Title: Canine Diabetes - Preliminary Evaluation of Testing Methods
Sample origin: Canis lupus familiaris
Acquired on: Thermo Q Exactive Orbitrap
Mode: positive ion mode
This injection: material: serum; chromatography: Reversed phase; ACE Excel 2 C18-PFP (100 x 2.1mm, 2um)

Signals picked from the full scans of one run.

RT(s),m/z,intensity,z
652,86.096,3.3e5,-
652,147.569,2.7e5,-
652,199.107,2.6e5,-
652,88.076,2.6e5,-
652,127.056,2.2e5,-
652,352.153,1.6e5,1
652,106.041,1.6e5,-
652,311.127,1.5e5,-
652,134.541,1.4e5,-
652,276.118,1.3e5,-
652,358.258,1.3e5,-
652,251.127,1.0e5,-
653,467.094,1.6e5,-
653,202.216,1.4e5,-
653,339.141,1.1e5,-
653,136.062,1.0e5,-
653,314.231,8.8e4,-
654,89.008,2.1e5,-
654,73.532,1.4e5,-
654,99.014,1.3e5,-
654,82.022,4.6e5,-
654,261.109,3.2e5,-
654,82.537,2.4e5,-
654,171.138,8.7e4,-
654,163.075,8.2e4,-
655,269.138,6.9e5,-
655,83.517,1.7e5,-
655,174.559,1.2e5,-
655,195.073,9.6e4,-
656,79.018,1.6e5,-
657,353.229,8.9e5,1
657,205.614,6.9e5,2
657,313.236,5.8e5,-
657,275.644,2.7e5,2
657,348.274,1.9e5,-
657,235.114,1.7e5,-
657,139.112,1.3e5,-
657,185.153,1.1e5,-
657,534.315,1.1e5,-
657,163.111,1.0e5,-
657,234.113,9.8e4,-
658,366.284,1.8e5,1
658,371.240,9.4e4,-
658,391.284,8.4e4,-
659,104.107,4.4e5,-
659,82.537,2.3e5,-
659,253.104,1.2e5,-
659,213.148,1.1e5,-
660,83.517,1.5e5,-
660,296.157,1.0e5,-
661,89.507,8.4e5,-
661,223.114,1.6e5,-
661,261.109,6.6e5,1
661,239.127,1.7e5,-
662,163.075,7.8e4,-
664,313.237,8.5e5,-
664,205.614,7.2e5,2
664,405.284,6.1e5,1
664,295.226,6.1e5,1
664,327.141,3.5e5,1
664,348.274,3.5e5,-
664,185.116,1.5e5,-
664,213.600,1.5e5,-
664,235.113,1.4e5,-
664,385.183,1.2e5,-
664,322.185,8.0e4,-
665,222.119,2.7e5,2
665,195.174,2.7e5,-
665,83.517,1.5e5,-
665,199.169,1.5e5,-
665,73.532,1.3e5,-
665,387.273,1.2e5,-
665,90.507,8.2e5,-
665,91.504,3.3e5,-
665,616.462,1.8e5,1
665,223.115,1.3e5,-
665,544.405,1.2e5,1
666,89.507,8.2e5,-
666,79.018,1.5e5,-
667,83.517,1.6e5,-
667,135.080,1.1e5,-
667,131.552,1.0e5,-
667,167.070,8.9e4,-
668,253.081,4.4e5,-
668,500.379,1.8e5,1
668,172.169,1.2e5,-
669,181.040,2.3e5,-
669,311.146,1.2e5,-
669,223.063,1.1e5,-
670,134.045,4.7e5,-
670,196.096,3.1e5,-
670,456.353,2.5e5,1
670,157.122,1.9e5,-
670,293.171,1.1e5,-
670,169.158,8.6e4,-
671,102.007,2.5e5,-
672,155.106,1.9e5,-
672,183.138,1.1e5,-
672,442.318,9.0e4,2
673,412.326,2.6e5,1
673,245.117,1.2e5,-
673,420.305,1.1e5,2
675,215.164,3.5e5,-
675,197.153,1.7e5,-
675,168.085,1.3e5,-
675,73.532,1.2e5,-
676,313.236,1.2e5,-
676,398.292,9.2e4,2
676,734.525,9.0e4,-
677,166.097,1.8e5,-
678,89.507,8.3e5,-
678,134.044,4.3e5,-
678,73.532,1.5e5,-
678,175.148,8.6e4,-
678,104.107,7.8e4,-
679,268.188,5.1e5,1
679,211.169,2.4e5,1
679,266.151,2.4e5,1
679,193.158,1.7e5,-
679,225.111,1.0e5,-
679,229.179,9.5e4,-
679,174.601,3.7e5,-
679,83.517,1.6e5,-
680,281.172,9.8e4,-
681,82.537,2.3e5,-
681,690.500,1.2e5,1
682,70.012,5.0e5,-
682,225.195,2.5e5,-
682,102.063,1.7e5,-
683,261.138,1.0e6,1
683,82.022,3.7e5,-
683,331.247,2.1e5,-
684,229.122,4.1e5,-
684,273.253,3.0e5,1
684,259.237,2.1e5,1
684,646.474,1.6e5,1
684,181.122,1.3e5,-
684,515.366,1.2e5,2
684,185.153,1.1e5,-
684,537.379,9.8e4,-
685,152.533,2.4e5,-
685,386.138,2.3e5,-
685,345.111,1.8e5,-
685,172.046,1.8e5,-
685,174.044,1.6e5,-
685,493.353,1.5e5,2
685,223.096,1.4e5,-
685,289.049,1.3e5,-
685,149.023,1.2e5,-
685,123.034,1.1e5,-
685,164.060,6.9e5,-
685,84.064,6.6e5,-
685,154.033,5.6e5,-
685,186.055,4.4e5,-
685,173.046,3.6e5,-
685,151.533,2.8e5,-
685,376.201,2.7e5,-
685,310.102,2.7e5,-
685,103.054,2.4e5,-
685,602.447,2.2e5,1
685,149.059,2.2e5,-
685,145.530,1.8e5,-
685,131.049,1.8e5,-
685,193.573,1.4e5,-
685,84.058,1.2e5,-
685,674.504,1.2e5,1
685,98.096,8.4e4,-
686,301.074,3.7e5,-
686,146.060,2.5e5,-
686,171.138,1.8e5,-
686,118.065,1.1e5,-
686,353.230,9.2e4,-
686,144.081,7.9e4,-
687,130.065,1.0e6,-
687,231.076,7.8e5,-
687,172.038,4.9e5,-
687,171.038,3.4e5,-
687,328.059,3.1e5,-
687,173.539,2.5e5,-
687,132.081,2.2e5,-
687,384.122,1.8e5,-
687,183.565,1.8e5,-
687,187.086,1.7e5,-
687,79.018,1.7e5,-
687,304.141,1.6e5,-
687,142.539,1.5e5,-
687,147.068,1.4e5,-
688,424.326,2.8e5,1
688,471.339,1.9e5,2
688,407.299,8.5e4,-
688,172.169,2.2e5,-
688,449.828,1.3e5,-
688,429.281,9.8e4,1
689,89.507,8.6e5,-
689,558.421,2.5e5,1
689,89.008,2.5e5,-
689,440.813,1.1e5,2
689,156.042,9.8e4,-
689,462.826,8.4e4,-
690,251.127,1.7e5,-
690,343.295,1.4e5,-
690,245.174,1.0e5,-
690,111.055,8.0e4,-
690,227.163,7.9e4,-
691,279.158,3.8e5,-
691,151.075,3.0e5,-
691,165.091,2.2e5,-
691,200.083,1.3e5,-
691,418.799,9.8e4,2
692,70.012,4.5e5,-
692,82.022,3.8e5,-
692,449.326,2.7e5,-
692,94.065,8.2e4,-
692,429.791,8.0e4,-
693,169.158,3.2e5,1
693,427.313,2.9e5,2
693,89.008,2.5e5,-
693,792.567,1.0e5,-
693,396.787,1.0e5,2
693,588.413,9.8e4,2
693,405.300,2.2e5,2
693,272.221,8.3e4,-
694,514.394,3.1e5,1
694,566.400,1.4e5,-
694,610.425,8.6e4,-
694,127.111,7.9e4,-
695,407.778,8.9e4,2
695,110.991,7.9e4,-
696,89.507,8.5e5,-
696,145.122,4.2e5,-
696,289.237,4.1e5,-
696,311.219,1.3e5,-
696,137.132,1.2e5,-
697,748.541,1.8e5,1
697,169.122,1.5e5,-
697,566.901,9.0e4,-
698,295.226,8.7e5,1
698,214.600,9.8e4,-
698,213.600,8.7e4,-
699,313.236,7.5e5,1
699,226.127,2.5e5,2
699,89.008,2.3e5,-
699,544.386,2.2e5,2
699,348.274,1.9e5,-
699,255.158,1.4e5,-
699,185.116,1.2e5,-
699,316.247,1.2e5,-
699,513.860,1.1e5,2
699,535.874,8.4e4,-
700,470.367,3.7e5,1
700,522.374,2.8e5,2
700,348.201,2.5e5,-
700,225.148,1.8e5,-
700,104.107,1.8e5,-
700,83.517,1.4e5,-
701,500.360,3.6e5,2
701,540.365,2.8e5,1
701,704.515,2.5e5,1
701,491.847,1.2e5,2
701,502.838,9.7e4,2
702,89.008,3.1e5,-
704,469.834,1.5e5,2
704,639.447,1.0e5,2
705,478.347,4.1e5,2
705,319.189,1.4e5,-
705,617.430,1.4e5,2
705,89.507,8.3e5,-
705,82.022,3.9e5,-
705,660.489,2.7e5,-
705,480.825,1.2e5,2
706,102.062,1.9e5,-
706,213.148,1.5e5,-
706,439.308,9.2e4,2
707,447.821,2.0e5,2
707,92.503,8.8e4,-
708,309.130,4.9e5,-
708,82.022,3.3e5,-
708,304.175,2.5e5,-
708,113.059,2.2e5,-
708,595.922,1.2e5,2
708,83.517,1.2e5,-
709,456.334,5.1e5,2
709,458.812,1.4e5,2
710,573.406,3.6e5,2
710,616.462,3.2e5,1
710,426.342,2.5e5,1
710,425.808,2.0e5,2
710,495.683,8.8e4,3
710,431.297,8.0e4,-
710,89.008,2.8e5,-
710,595.420,2.0e5,1
710,436.799,1.4e5,2
710,575.885,8.2e4,2
711,434.321,5.7e5,2
711,209.153,1.6e5,-
711,313.236,1.2e5,-
711,850.609,1.0e5,-
711,564.894,9.1e4,2
711,553.872,9.1e4,2
712,551.394,3.9e5,2
712,690.481,1.2e5,2
712,417.294,8.4e4,2
713,214.089,2.3e5,-
713,188.061,1.5e5,-
713,395.281,8.4e4,-
714,412.308,4.1e5,2
714,482.368,3.4e5,1
714,806.583,1.5e5,1
714,102.064,1.2e5,-
714,465.341,9.2e4,-
714,309.168,8.0e4,-
714,403.795,1.8e5,2
714,668.467,1.6e5,2
714,542.881,1.3e5,2
715,89.507,8.6e5,-
715,282.206,2.6e5,-
715,531.859,1.5e5,-
715,414.785,1.4e5,2
715,242.211,8.6e4,-
716,529.381,4.3e5,2
716,520.868,1.7e5,2
716,264.193,9.1e4,-
716,529.705,7.9e4,3
717,572.436,3.3e5,1
717,169.158,2.2e5,-
717,646.454,1.9e5,2
718,762.556,2.6e5,-
718,509.846,1.5e5,1
718,111.051,1.1e5,-
719,89.008,2.5e5,-
719,498.855,2.2e5,2
719,490.341,1.2e5,2
719,381.781,9.9e4,2
719,515.029,9.6e4,3
720,507.368,5.4e5,2
720,624.442,2.6e5,2
720,510.349,8.4e4,2
721,89.507,9.0e5,-
721,89.008,3.2e5,-
721,487.833,1.7e5,2
721,468.328,1.1e5,2
721,763.564,9.9e4,-
721,615.928,9.5e4,2
722,485.355,6.7e5,2
722,602.428,3.3e5,2
722,476.842,2.5e5,2
722,500.689,9.2e4,-
723,528.410,3.0e5,1
723,485.679,8.5e4,3
724,718.530,2.8e5,1
724,296.255,2.1e5,-
724,593.915,1.2e5,2
724,582.892,8.6e4,-
725,580.415,4.4e5,2
725,463.844,3.1e5,2
725,185.153,2.8e5,-
725,571.902,1.6e5,-
725,455.330,1.3e5,-
725,209.189,9.5e4,-
725,181.086,1.2e5,-
725,92.503,1.1e5,-
725,219.137,1.0e5,-
725,466.321,9.0e4,-
726,277.179,8.0e5,-
726,230.247,5.6e5,-
726,262.143,3.3e5,-
727,454.829,2.7e5,1
727,276.193,1.3e5,-
727,99.014,1.3e5,-
727,446.315,1.1e5,2
727,287.138,9.2e4,-
727,563.390,7.8e4,3
728,463.342,6.3e5,1
728,558.402,5.3e5,2
728,674.504,3.1e5,-
728,465.820,2.0e5,-
728,549.889,1.7e5,2
728,697.488,1.3e5,2
728,908.651,8.7e4,1
728,572.401,8.2e4,-
729,89.008,2.9e5,-
729,560.880,1.1e5,2
729,541.377,9.3e4,2
730,216.096,2.1e5,-
730,333.166,1.4e5,-
730,83.517,1.1e5,-
730,534.376,9.4e4,3
730,441.329,6.5e5,2
730,171.138,5.4e5,1
730,209.153,2.5e5,-
730,653.462,2.5e5,2
730,432.815,2.3e5,2
730,443.806,1.9e5,2
730,675.470,1.9e5,2
730,153.127,1.5e5,-
730,519.363,1.0e5,3
731,186.221,2.6e5,-
731,227.200,1.4e5,-
731,290.268,1.4e5,-
731,528.377,1.3e5,2
